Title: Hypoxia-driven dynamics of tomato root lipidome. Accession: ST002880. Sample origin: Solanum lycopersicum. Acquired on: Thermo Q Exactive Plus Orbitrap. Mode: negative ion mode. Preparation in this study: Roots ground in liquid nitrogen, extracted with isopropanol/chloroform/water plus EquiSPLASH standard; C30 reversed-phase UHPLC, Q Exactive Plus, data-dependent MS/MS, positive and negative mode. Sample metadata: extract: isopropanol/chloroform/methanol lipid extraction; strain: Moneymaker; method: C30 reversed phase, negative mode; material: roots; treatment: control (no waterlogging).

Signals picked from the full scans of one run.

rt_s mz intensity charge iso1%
440 112.980 7.7e4 - -
441 117.918 5.1e5 - -
442 115.915 1.2e5 - -
442 144.916 1.2e5 - -
443 130.928 3.0e5 - -
443 112.981 7.2e4 - -
444 117.918 5.2e5 - -
444 101.932 4.7e5 - -
444 101.923 1.3e5 - -
444 115.915 1.2e5 - -
444 144.928 1.3e5 - -
444 115.923 1.2e5 - -
445 100.924 4.2e5 - -
451 115.915 1.2e5 - -
452 100.924 4.4e5 - -
452 130.928 3.1e5 - -
452 134.921 1.8e5 - -
452 102.930 1.3e5 - -
452 115.959 1.2e5 - -
452 144.916 1.2e5 - -
452 113.023 1.1e5 - -
452 144.978 9.3e4 - -
452 101.932 5.0e5 - -
452 606.409 9.2e4 - -
452 116.924 8.4e4 - -
453 117.924 1.7e5 - -
453 160.990 6.8e4 - -
454 144.980 9.7e4 - -
455 114.933 4.6e5 - -
455 130.928 3.1e5 - -
455 118.931 8.7e4 - -
455 115.879 1.3e5 - -
455 115.915 1.2e5 - -
455 144.865 1.0e5 - -
455 112.945 8.5e4 - -
456 605.406 2.1e5 - -
456 115.880 1.0e5 - -
456 115.961 9.3e4 - -
456 144.867 9.2e4 - -
456 655.443 1.4e5 1 43
457 131.914 3.2e5 - -
457 144.917 1.1e5 - -
458 113.023 1.2e5 - -
458 144.917 1.0e5 - -
459 115.915 1.3e5 - -
460 580.362 2.4e5 - -
461 707.405 7.5e4 1 39
462 522.356 2.9e5 1 25
462 112.980 1.0e5 - -
463 581.365 7.0e4 1 25
464 115.915 1.2e5 - -
466 100.924 3.9e5 - -
466 130.928 2.7e5 - -
466 734.477 6.8e4 - -
467 101.923 1.1e5 - -
467 112.980 9.4e4 - -
467 116.924 7.0e4 - -
468 134.894 4.2e5 - -
468 100.924 3.5e5 - -
469 113.023 1.1e5 - -
469 115.960 1.0e5 - -
469 144.979 8.2e4 - -
470 115.878 7.6e4 - -
470 115.915 1.2e5 - -
470 144.917 9.9e4 - -
472 131.914 2.7e5 - -
472 115.879 1.1e5 - -
472 144.917 8.2e4 - -
473 100.924 3.4e5 - -
473 744.482 7.6e4 - -
476 840.540 7.2e4 1 60
477 327.290 1.1e5 1 23
479 112.980 1.2e5 - -
479 729.178 1.1e5 1 58
479 118.931 7.8e4 - -
480 130.928 2.5e5 - -
482 669.459 2.8e5 1 38
484 744.483 7.9e4 1 47
485 101.932 4.2e5 - -
485 115.915 1.1e5 - -
485 144.917 9.2e4 - -
485 144.980 8.5e4 - -
486 100.924 3.6e5 - -
486 131.914 3.0e5 - -
486 112.946 1.0e5 - -
486 113.024 9.1e4 - -
486 399.348 8.6e4 - -
486 158.967 6.8e4 - -
488 112.981 1.2e5 - -
488 117.918 5.1e5 - -
488 114.933 4.0e5 - -
488 112.980 1.3e5 - -
488 115.915 1.3e5 - -
488 144.917 1.1e5 - -
488 116.923 7.0e4 - -
489 542.164 2.4e5 1 46
489 158.909 7.6e4 - -
491 115.879 1.5e5 - -
491 112.945 1.2e5 - -
491 144.865 1.0e5 - -
492 201.858 2.6e5 1 7
492 115.959 1.3e5 - -
492 144.916 1.2e5 - -
492 113.022 6.4e4 - -
493 228.853 6.7e4 - -
495 131.914 3.5e5 - -
495 256.906 3.3e5 - -
495 134.921 1.9e5 - -
495 260.899 1.8e5 - -
495 160.934 1.7e5 - -
495 248.960 1.5e5 - -
495 101.923 1.3e5 - -
495 280.898 1.2e5 - -
495 144.978 1.1e5 - -
495 158.967 1.0e5 - -
495 334.855 7.1e4 - -
496 114.933 5.2e5 - -
496 101.932 5.2e5 - -
496 130.928 3.5e5 - -
496 593.406 2.1e5 1 33
496 113.023 1.6e5 - -
496 112.980 1.3e5 - -
496 159.038 1.2e5 - -
496 128.927 8.8e4 - -
496 283.264 6.8e4 - -
497 136.890 3.4e5 - -
497 216.879 1.8e5 - -
497 102.930 1.5e5 - -
497 118.935 1.4e5 - -
497 135.894 1.2e5 - -
497 218.877 1.1e5 - -
497 399.184 8.3e4 - -
497 953.548 7.8e4 1 40
498 219.878 1.8e5 - -
498 112.981 1.1e5 - -
498 190.887 9.9e4 - -
498 188.949 7.0e4 - -
498 146.938 6.5e4 - -
499 222.878 2.8e5 - -
499 160.917 2.6e5 - -
499 113.024 7.7e4 - -
499 188.887 6.6e4 - -
500 224.880 1.2e5 - -
500 187.888 6.6e4 - -
500 619.421 3.9e5 - -
500 220.877 2.0e5 - -
500 134.926 7.6e4 - -
501 221.878 1.2e5 - -
503 135.894 8.4e4 - -
503 261.914 8.1e4 - -
507 146.922 1.4e5 - -
507 113.023 1.3e5 - -
507 115.960 1.0e5 - -
507 144.979 7.6e4 - -
507 159.039 7.4e4 - -
508 112.947 7.3e4 - -
508 118.931 6.4e4 - -
510 624.425 3.3e5 1 37
511 620.425 1.4e5 - -
511 113.022 1.1e5 - -
512 112.980 1.2e5 - -
512 115.915 9.5e4 - -
513 148.938 6.9e4 - -
513 112.981 1.1e5 - -
515 114.933 3.5e5 - -
515 115.961 8.0e4 - -
516 837.483 2.7e5 1 45
516 115.915 1.1e5 - -
516 202.857 7.8e4 - -
517 115.879 1.0e5 - -
517 244.848 9.8e4 - -
517 334.855 8.6e4 - -
518 199.850 5.1e5 - -
518 853.487 4.8e5 1 48
518 213.910 2.2e5 - -
518 147.920 1.4e5 - -
518 160.934 1.3e5 - -
518 210.916 1.1e5 - -
518 274.896 1.1e5 - -
518 336.856 9.3e4 - -
518 144.917 9.1e4 - -
518 144.866 8.3e4 - -
518 301.904 7.8e4 - -
518 197.856 7.3e4 - -
519 198.864 1.3e5 - -
519 335.912 7.1e4 1 31
521 101.940 1.3e5 - -
521 144.917 8.9e4 - -
521 113.024 7.7e4 - -
522 304.898 1.8e5 - -
522 173.925 1.5e5 - -
522 418.876 7.5e4 - -
522 101.932 3.8e5 - -
522 594.378 1.3e5 1 32
522 200.851 1.2e5 - -
523 257.908 1.6e5 - -
523 112.980 1.2e5 - -
525 113.023 1.4e5 - -
525 115.959 8.9e4 1 15
526 100.924 3.2e5 - -
